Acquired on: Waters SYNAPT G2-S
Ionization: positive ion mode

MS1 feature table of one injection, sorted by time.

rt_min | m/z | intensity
6.74 | 289.177 | 3.8e3
6.74 | 481.198 | 3.5e3
6.74 | 193.120 | 3.4e3
6.74 | 133.100 | 3.0e3
6.80 | 355.259 | 5.9e4
6.80 | 199.020 | 3.5e4
6.80 | 377.151 | 2.6e4
6.80 | 373.270 | 1.3e4
6.80 | 439.189 | 1.1e4
6.80 | 353.190 | 8.1e3
6.80 | 281.224 | 8.0e3
6.80 | 299.234 | 7.9e3
6.80 | 363.174 | 7.4e3
6.80 | 351.174 | 7.2e3
6.80 | 451.188 | 6.9e3
6.80 | 323.180 | 6.0e3
6.80 | 217.030 | 5.6e3
6.80 | 341.189 | 5.0e3
6.80 | 309.164 | 4.1e3
6.80 | 305.170 | 3.5e3
6.80 | 386.286 | 3.3e3
6.80 | 275.160 | 3.1e3
6.80 | 393.220 | 3.1e3
6.80 | 409.215 | 2.9e3
6.80 | 235.167 | 2.8e3
6.80 | 326.229 | 2.8e3
6.80 | 391.131 | 2.8e3
6.88 | 358.255 | 2.5e4
6.88 | 485.230 | 1.5e4
6.88 | 321.164 | 1.2e4
6.88 | 591.306 | 1.1e4
6.88 | 415.189 | 1.0e4
6.88 | 357.275 | 9.4e3
6.88 | 453.168 | 6.6e3
6.88 | 369.148 | 6.4e3
6.88 | 179.141 | 4.9e3
6.88 | 161.131 | 4.8e3
6.88 | 349.195 | 4.7e3
6.88 | 365.189 | 4.5e3
6.88 | 309.202 | 3.1e3
